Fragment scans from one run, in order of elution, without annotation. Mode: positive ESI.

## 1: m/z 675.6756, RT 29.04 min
169.143,5 / 235.246,13 /
251.185,10 / 286.347,8 /
297.092,7 / 305.232,12 /
306.166,25 / 307.130,10 /
349.362,8 / 366.114,7 /
369.327,93 / 370.323,100 /
371.265,6 / 387.143,5 /
404.229,5 / 443.202,5 /
467.111,5 / 477.237,5 /
489.322,13 / 528.269,6 /
532.315,7 / 545.571,32 /
563.440,9 / 565.322,6 /
566.617,6 / 589.442,10 /
597.459,7 / 612.123,5 /
614.361,13 / 627.361,7 /
633.582,8 / 640.617,6 /
643.104,12 / 658.516,77 /
659.447,23 / 662.488,5

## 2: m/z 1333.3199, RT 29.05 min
346.095,26 / 475.514,13 /
511.377,11 / 555.155,29 /
629.624,13 / 681.664,10 /
879.767,11 / 890.548,9 /
922.927,32 / 972.563,10 /
976.295,20 / 1007.883,14 /
1013.046,37 / 1037.135,15 /
1041.677,18 / 1094.980,14 /
1107.855,24 / 1118.810,18 /
1151.336,66 / 1164.080,42 /
1175.569,12 / 1196.065,9 /
1205.900,57 / 1216.889,24 /
1245.869,25 / 1259.387,20 /
1270.718,9 / 1272.479,57 /
1273.582,40 / 1275.468,42 /
1279.970,47 / 1287.239,18 /
1301.461,65 / 1314.530,62 /
1315.489,100 / 1316.191,67

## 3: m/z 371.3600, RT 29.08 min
135.068,43 / 136.038,45 /
147.086,29 / 148.066,32 /
149.061,33 / 150.070,31 /
161.078,41 / 162.101,61 /
163.114,45 / 176.129,41 /
189.166,33 / 190.162,56 /
191.144,28 / 203.152,25 /
204.184,49 / 205.218,33 /
216.234,44 / 217.206,33 /
218.233,27 / 220.191,31 /
230.215,36 / 231.254,30 /
235.259,42 / 243.112,33 /
244.220,100 / 245.248,61 /
248.266,32 / 257.143,26 /
258.198,53 / 259.245,54 /
260.255,72 / 261.239,53 /
274.276,33 / 275.227,45 /
288.317,54 / 289.286,43

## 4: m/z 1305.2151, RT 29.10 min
433.029,5 / 680.642,6 /
781.610,6 / 903.697,7 /
1030.484,6 / 1034.375,5 /
1118.199,5 / 1120.242,5 /
1143.931,5 / 1148.207,5 /
1164.370,7 / 1176.364,7 /
1178.406,10 / 1179.463,5 /
1190.341,17 / 1205.270,7 /
1217.469,8 / 1218.300,29 /
1220.988,6 / 1230.371,6 /
1232.236,13 / 1234.043,7 /
1242.240,10 / 1244.224,7 /
1245.273,18 / 1246.181,48 /
1248.065,35 / 1260.028,17 /
1263.993,6 / 1270.084,24 /
1274.142,5 / 1287.508,24 /
1288.423,100 / 1289.232,5 /
1296.796,8 / 1305.216,90

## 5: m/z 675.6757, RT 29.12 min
95.007,63 / 162.115,75 /
195.968,59 / 215.967,69 /
223.095,64 / 250.975,66 /
257.995,68 / 269.275,79 /
271.208,59 / 306.246,100 /
367.082,73 / 562.918,58 /
601.453,64 / 629.151,78 /
665.770,59

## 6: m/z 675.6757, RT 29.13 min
295.278,5 / 305.301,14 /
306.328,26 / 307.266,15 /
327.232,7 / 353.269,5 /
383.231,5 / 413.497,5 /
429.344,10 / 443.292,7 /
451.374,5 / 487.186,5 /
489.200,6 / 514.947,11 /
524.270,5 / 527.240,5 /
539.703,10 / 543.330,8 /
545.601,11 / 557.551,5 /
559.303,6 / 575.419,7 /
587.397,24 / 601.505,9 /
602.487,6 / 615.504,24 /
616.609,16 / 617.455,14 /
618.533,8 / 619.343,7 /
629.659,9 / 632.566,7 /
639.688,28 / 646.283,5 /
657.597,100 / 658.628,21

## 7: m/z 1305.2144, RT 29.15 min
868.550,6 / 918.626,4 /
1053.492,6 / 1101.033,5 /
1114.045,5 / 1119.057,6 /
1134.304,4 / 1162.308,7 /
1167.440,6 / 1172.730,6 /
1173.892,7 / 1174.977,7 /
1183.822,4 / 1187.416,4 /
1190.956,4 / 1204.217,4 /
1217.219,22 / 1219.498,8 /
1244.919,18 / 1245.781,10 /
1247.061,8 / 1251.148,5 /
1251.983,5 / 1259.225,4 /
1260.312,9 / 1261.071,4 /
1266.993,10 / 1268.777,5 /
1269.626,4 / 1275.652,8 /
1277.896,7 / 1286.644,100 /
1287.628,59 / 1288.449,4 /
1295.661,8 / 1305.222,72

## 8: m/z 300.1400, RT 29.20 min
105.097,10 / 113.070,5 /
114.011,49 / 130.107,11 /
137.001,10 / 139.058,13 /
140.013,13 / 166.969,8 /
168.195,11 / 171.123,17 /
173.028,15 / 175.074,7 /
177.090,5 / 180.230,7 /
185.945,12 / 193.098,4 /
194.146,16 / 195.202,8 /
196.143,28 / 199.085,21 /
212.157,32 / 214.105,6 /
215.210,11 / 218.116,8 /
225.751,24 / 240.123,41 /
242.087,13 / 244.966,9 /
263.977,56 / 268.122,12 /
272.197,15 / 273.319,15 /
281.338,10 / 282.217,56 /
283.193,100

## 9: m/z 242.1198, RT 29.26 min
74.017,6 / 98.060,6 /
125.119,4 / 144.129,4 /
154.111,9 / 169.212,31 /
170.095,5 / 177.860,5 /
181.935,88 / 183.077,14 /
184.151,10 / 185.002,6 /
196.133,14 / 198.250,7 /
200.104,27 / 206.211,7 /
207.029,6 / 214.189,5 /
224.087,100 / 225.136,28

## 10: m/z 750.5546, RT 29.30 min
284.012,13 / 333.399,12 /
371.098,14 / 375.408,11 /
379.040,15 / 391.294,18 /
400.261,13 / 504.420,12 /
524.976,11 / 532.205,19 /
574.545,28 / 575.288,13 /
607.336,16 / 614.297,13 /
616.461,14 / 618.140,12 /
620.431,13 / 660.506,18 /
661.534,21 / 663.523,36 /
665.392,48 / 676.419,14 /
688.765,14 / 690.368,72 /
691.878,45 / 692.515,47 /
693.253,16 / 711.122,20 /
714.440,22 / 715.422,42 /
716.454,20 / 720.308,16 /
731.724,25 / 732.461,100 /
733.395,59 / 734.742,15

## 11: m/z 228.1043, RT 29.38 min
100.075,11 / 101.137,7 /
112.068,6 / 125.138,5 /
149.144,6 / 150.930,7 /
153.110,6 / 155.117,5 /
166.119,4 / 168.141,51 /
169.074,24 / 170.093,50 /
182.145,25 / 185.985,9 /
187.046,15 / 188.069,5 /
192.116,39 / 193.134,24 /
200.118,12 / 210.159,100 /
211.154,64

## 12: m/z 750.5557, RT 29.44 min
371.170,15 / 401.095,11 /
415.244,11 / 489.829,10 /
512.330,16 / 515.275,9 /
546.252,10 / 552.411,15 /
575.477,15 / 578.184,10 /
602.354,12 / 614.115,29 /
615.135,10 / 618.280,18 /
620.353,14 / 632.793,11 /
660.593,14 / 662.378,16 /
663.409,9 / 665.157,38 /
671.357,12 / 674.349,19 /
676.571,9 / 677.386,10 /
684.628,10 / 687.189,11 /
689.645,14 / 690.548,21 /
691.429,11 / 692.267,46 /
693.384,10 / 714.726,31 /
715.765,13 / 731.724,38 /
732.484,100 / 733.383,54

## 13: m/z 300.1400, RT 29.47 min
83.058,5 / 168.014,5 /
172.080,21 / 185.925,14 /
191.181,14 / 212.132,54 /
214.157,4 / 240.110,16 /
244.161,6 / 254.119,40 /
265.325,4 / 272.062,14 /
282.200,100 / 283.132,72

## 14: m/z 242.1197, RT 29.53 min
98.077,20 / 106.114,6 /
125.102,7 / 136.113,10 /
164.208,4 / 165.125,4 /
169.058,37 / 182.064,100 /
182.997,12 / 184.040,18 /
185.212,6 / 186.133,6 /
194.180,5 / 196.173,12 /
198.229,9 / 200.053,16 /
206.255,14 / 214.121,7 /
223.176,17 / 224.171,91 /
225.147,55

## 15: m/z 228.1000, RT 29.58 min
102.088,5 / 111.953,7 /
121.989,7 / 126.096,5 /
127.043,8 / 128.043,6 /
142.040,14 / 152.194,7 /
164.099,6 / 168.125,41 /
169.119,16 / 170.114,30 /
174.998,20 / 184.131,5 /
186.162,21 / 186.956,18 /
192.210,43 / 193.120,19 /
194.224,4 / 200.070,19 /
210.028,100 / 211.030,82

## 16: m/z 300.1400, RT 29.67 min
112.058,9 / 114.017,10 /
115.001,28 / 123.100,5 /
135.177,5 / 169.109,5 /
172.151,9 / 188.179,10 /
196.173,17 / 197.892,6 /
208.107,5 / 215.182,14 /
226.193,21 / 237.114,24 /
240.071,6 / 258.140,21 /
282.294,66 / 283.265,100

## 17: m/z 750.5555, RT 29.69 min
269.256,17 / 337.222,16 /
351.280,15 / 371.311,21 /
460.498,15 / 466.412,14 /
518.625,17 / 522.364,15 /
549.503,16 / 554.451,20 /
561.195,15 / 572.487,18 /
592.376,18 / 614.437,63 /
620.516,39 / 627.453,22 /
663.543,26 / 665.382,62 /
676.678,19 / 678.464,18 /
687.462,27 / 688.661,15 /
690.490,77 / 691.496,29 /
692.445,54 / 693.248,15 /
694.354,18 / 701.656,23 /
704.521,16 / 714.179,48 /
715.403,34 / 716.670,15 /
728.359,24 / 731.591,43 /
732.607,100 / 733.448,95

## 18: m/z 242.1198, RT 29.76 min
98.087,8 / 114.038,7 /
123.108,4 / 137.934,6 /
142.165,5 / 163.194,4 /
164.208,4 / 167.923,5 /
169.127,18 / 181.961,100 /
182.919,20 / 184.115,19 /
185.104,5 / 195.961,31 /
197.046,8 / 200.159,15 /
207.256,5 / 214.236,6 /
223.109,8 / 224.142,75 /
225.255,25

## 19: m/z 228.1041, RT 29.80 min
110.076,4 / 111.016,11 /
112.045,7 / 126.065,5 /
135.818,7 / 138.140,9 /
152.171,6 / 153.075,6 /
154.138,6 / 156.056,4 /
168.075,33 / 169.081,36 /
170.046,69 / 170.849,11 /
182.033,26 / 186.151,13 /
187.079,31 / 192.219,20 /
193.091,11 / 194.138,4 /
210.112,100 / 211.181,42 /
223.108,7

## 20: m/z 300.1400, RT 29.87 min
95.991,5 / 98.024,6 /
98.955,16 / 107.071,12 /
121.155,7 / 157.079,8 /
167.829,7 / 181.167,8 /
194.156,11 / 196.011,8 /
212.179,4 / 240.945,13 /
245.002,10 / 254.271,22 /
255.090,8 / 258.244,6 /
265.299,5 / 282.178,25 /
283.207,100

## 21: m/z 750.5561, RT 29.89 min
464.318,32 / 501.314,11 /
504.358,18 / 516.367,10 /
529.963,12 / 549.569,11 /
560.449,9 / 575.807,12 /
577.144,9 / 578.536,9 /
602.499,11 / 607.451,9 /
614.266,22 / 615.119,19 /
618.443,10 / 619.362,12 /
620.586,8 / 629.738,10 /
658.562,16 / 661.322,13 /
662.531,13 / 663.500,30 /
664.647,12 / 665.383,41 /
676.301,24 / 687.057,11 /
690.397,33 / 691.488,15 /
692.425,42 / 706.527,9 /
714.394,19 / 715.446,14 /
716.456,9 / 732.452,100 /
733.647,54 / 741.616,10

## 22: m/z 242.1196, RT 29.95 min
124.139,5 / 125.160,6 /
139.862,4 / 142.047,7 /
149.007,5 / 151.105,4 /
160.059,5 / 170.135,6 /
181.186,6 / 182.108,100 /
182.937,24 / 184.130,18 /
185.029,12 / 189.149,4 /
195.054,12 / 196.248,14 /
200.109,11 / 207.137,6 /
224.201,73 / 225.177,29

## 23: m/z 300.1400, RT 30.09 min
99.060,6 / 114.084,12 /
125.078,15 / 163.167,36 /
165.044,13 / 180.084,28 /
184.841,8 / 185.987,15 /
190.139,12 / 191.104,39 /
227.182,37 / 240.104,13 /
245.259,46 / 259.032,81 /
264.293,63 / 265.775,29 /
270.253,22 / 282.243,60 /
283.248,100

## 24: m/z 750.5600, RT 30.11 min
265.031,8 / 343.161,6 /
351.066,12 / 371.201,7 /
472.275,7 / 480.285,5 /
493.601,8 / 497.355,7 /
510.241,7 / 520.822,6 /
562.400,7 / 564.245,5 /
614.369,17 / 618.319,6 /
620.118,7 / 629.379,7 /
632.653,7 / 663.324,21 /
665.234,39 / 666.056,5 /
674.491,6 / 688.580,8 /
689.604,17 / 690.525,52 /
691.413,5 / 692.330,39 /
693.375,7 / 704.637,10 /
714.307,7 / 715.414,11 /
720.348,7 / 723.481,8 /
731.675,12 / 732.644,62 /
733.531,16 / 750.560,100

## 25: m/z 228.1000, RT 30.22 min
71.099,4 / 100.065,6 /
111.046,4 / 115.993,5 /
124.049,5 / 133.998,6 /
136.168,4 / 137.126,5 /
140.128,7 / 155.119,14 /
164.186,5 / 167.169,8 /
167.923,18 / 169.080,30 /
170.071,32 / 174.833,14 /
182.153,25 / 183.109,6 /
185.102,4 / 186.129,17 /
186.942,14 / 192.195,75 /
193.075,20 / 198.139,10 /
200.135,11 / 209.991,100 /
211.065,47

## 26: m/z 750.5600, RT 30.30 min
361.217,12 / 391.382,10 /
400.274,11 / 402.368,15 /
457.450,10 / 459.427,19 /
482.913,21 / 529.376,12 /
544.484,12 / 562.692,12 /
564.328,13 / 576.457,11 /
614.005,19 / 614.979,21 /
618.000,11 / 631.861,10 /
636.382,14 / 654.674,11 /
662.555,25 / 663.546,36 /
665.397,39 / 666.362,12 /
674.442,13 / 676.411,15 /
677.695,12 / 690.550,77 /
691.651,41 / 692.523,80 /
706.551,13 / 714.552,31 /
716.231,47 / 718.668,10 /
721.104,13 / 731.672,30 /
732.610,100 / 733.605,75

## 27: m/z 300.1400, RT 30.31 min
151.969,20 / 153.938,5 /
162.145,8 / 165.027,7 /
170.930,5 / 186.011,24 /
209.256,38 / 213.895,11 /
224.261,7 / 227.164,11 /
238.055,7 / 241.038,21 /
243.026,8 / 254.281,13 /
254.900,10 / 257.162,25 /
263.939,5 / 269.098,7 /
282.114,55 / 283.144,100

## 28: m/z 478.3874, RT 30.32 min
235.143,8 / 240.958,10 /
297.319,23 / 307.284,8 /
342.132,10 / 343.106,100 /
347.300,22 / 348.292,11 /
349.328,32 / 357.355,21 /
390.356,15 / 391.224,16 /
393.136,26 / 393.978,10 /
397.197,9 / 403.286,10 /
404.362,18 / 405.252,27 /
407.248,8 / 415.220,10 /
416.454,13 / 417.470,16 /
418.230,36 / 419.261,38 /
420.235,34 / 421.217,19 /
422.231,12 / 432.341,8 /
436.351,10 / 437.198,12 /
438.040,9 / 443.281,12 /
459.539,22 / 460.358,94 /
461.269,73 / 478.388,31

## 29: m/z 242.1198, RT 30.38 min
74.071,6 / 98.111,9 /
105.957,9 / 128.032,4 /
137.000,5 / 138.109,7 /
142.070,10 / 144.001,5 /
148.017,6 / 165.118,8 /
169.074,17 / 173.212,5 /
181.170,15 / 182.095,98 /
183.071,25 / 184.006,15 /
184.922,8 / 186.139,4 /
195.098,9 / 196.153,10 /
197.216,6 / 198.116,4 /
199.203,16 / 200.077,28 /
205.190,8 / 206.074,9 /
214.114,6 / 224.035,100 /
225.116,39

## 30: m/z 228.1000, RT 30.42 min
114.136,8 / 129.053,5 /
137.119,9 / 140.187,5 /
142.101,7 / 145.983,6 /
150.124,18 / 168.099,52 /
169.113,18 / 170.024,100 /
172.216,11 / 183.075,21 /
186.135,19 / 187.075,42 /
192.094,82 / 193.189,25 /
194.092,5 / 200.246,12 /
210.186,99 / 211.197,52 /
212.078,12

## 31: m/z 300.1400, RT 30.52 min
59.058,8 / 72.058,8 /
96.876,9 / 116.024,12 /
122.967,7 / 125.039,11 /
126.998,6 / 136.118,10 /
147.026,8 / 156.997,15 /
171.015,19 / 192.199,23 /
195.107,24 / 196.046,28 /
199.990,68 / 240.253,12 /
240.949,44 / 242.128,11 /
243.113,19 / 254.218,9 /
256.192,82 / 257.015,6 /
258.212,11 / 265.125,11 /
266.943,12 / 270.063,36 /
282.176,100 / 283.280,61

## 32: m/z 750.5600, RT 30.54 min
337.120,11 / 357.127,9 /
413.258,10 / 415.282,18 /
459.845,10 / 478.422,15 /
492.353,9 / 506.234,11 /
588.140,11 / 589.289,23 /
590.316,11 / 604.707,13 /
612.838,9 / 614.322,39 /
615.428,10 / 618.586,12 /
636.312,11 / 645.751,10 /
663.437,13 / 664.570,19 /
665.274,46 / 672.544,10 /
676.512,16 / 690.325,43 /
691.367,23 / 692.426,52 /
693.365,14 / 707.929,11 /
714.285,24 / 715.662,16 /
716.501,12 / 723.598,16 /
731.464,29 / 732.600,100 /
733.558,87 / 734.275,12

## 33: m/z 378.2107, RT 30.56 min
97.011,9 / 99.003,17 /
101.090,12 / 107.993,12 /
111.006,10 / 113.096,24 /
115.058,13 / 123.033,27 /
142.001,9 / 195.079,18 /
196.223,10 / 207.134,10 /
208.250,8 / 219.250,12 /
232.278,8 / 241.163,13 /
248.243,13 / 278.177,11 /
279.159,8 / 290.214,17 /
291.267,13 / 293.059,20 /
295.189,9 / 296.171,8 /
318.099,34 / 319.155,29 /
320.057,23 / 321.095,11 /
332.206,10 / 336.308,16 /
337.219,13 / 342.204,10 /
346.205,8 / 350.318,10 /
360.290,100 / 361.207,65

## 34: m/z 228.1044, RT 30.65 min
81.045,4 / 86.067,4 /
114.075,4 / 130.887,7 /
140.074,8 / 142.094,5 /
146.149,8 / 155.024,8 /
155.971,6 / 165.078,8 /
168.050,59 / 169.077,34 /
170.122,52 / 170.965,14 /
175.187,15 / 182.236,18 /
186.079,46 / 187.043,14 /
192.163,58 / 193.101,18 /
205.153,5 / 210.193,100 /
211.083,71

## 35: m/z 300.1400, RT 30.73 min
109.118,30 / 110.031,11 /
112.041,19 / 113.956,20 /
141.927,12 / 144.154,10 /
168.171,6 / 169.923,13 /
183.163,22 / 183.946,5 /
195.181,5 / 209.237,7 /
212.237,6 / 215.061,18 /
218.184,6 / 224.266,6 /
226.229,8 / 241.195,14 /
255.182,6 / 258.183,12 /
271.103,11 / 272.264,5 /
280.275,23 / 283.286,100

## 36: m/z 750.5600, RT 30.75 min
388.280,7 / 410.274,8 /
438.326,7 / 484.241,9 /
520.403,9 / 529.421,8 /
537.338,7 / 562.606,8 /
596.514,10 / 607.403,7 /
614.135,24 / 615.209,14 /
632.536,7 / 636.599,8 /
657.275,9 / 662.455,8 /
663.553,21 / 665.195,44 /
672.389,8 / 676.457,8 /
687.528,12 / 689.721,13 /
690.501,42 / 691.633,16 /
692.522,34 / 696.692,7 /
704.821,13 / 713.897,10 /
714.668,7 / 715.560,13 /
723.672,9 / 730.189,8 /
731.642,30 / 732.641,35 /
733.729,19 / 750.565,100

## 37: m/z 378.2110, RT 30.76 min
123.080,44 / 235.063,29 /
236.066,27 / 261.043,67 /
262.046,100 / 279.054,41 /
280.057,85 / 290.255,24 /
360.111,66 / 360.184,15 /
360.289,35

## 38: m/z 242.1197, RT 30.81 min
80.982,7 / 98.042,14 /
111.061,4 / 154.112,8 /
156.058,12 / 165.079,4 /
169.084,30 / 176.175,4 /
179.022,5 / 182.000,100 /
183.038,24 / 184.044,12 /
195.055,9 / 196.236,13 /
199.980,41 / 200.967,6 /
206.187,11 / 212.265,4 /
223.269,17 / 224.078,100 /
225.121,47

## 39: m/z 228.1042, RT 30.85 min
96.006,21 / 98.067,5 /
123.098,4 / 154.091,5 /
156.150,7 / 167.976,56 /
169.005,22 / 170.025,45 /
175.095,13 / 182.131,28 /
186.064,7 / 187.014,32 /
187.996,5 / 192.188,39 /
193.217,29 / 200.065,9 /
209.044,9 / 210.078,100 /
211.168,51 / 225.213,7

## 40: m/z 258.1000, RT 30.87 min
98.076,9 / 126.103,5 /
136.166,5 / 163.838,5 /
198.147,19 / 199.147,14 /
212.208,7 / 213.230,9 /
223.219,5 / 240.094,44 /
241.161,100

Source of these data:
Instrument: LTQ Velos ETD
Run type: pooled QC
Method: LC-MS/MS lipidomics, positive mode
Project: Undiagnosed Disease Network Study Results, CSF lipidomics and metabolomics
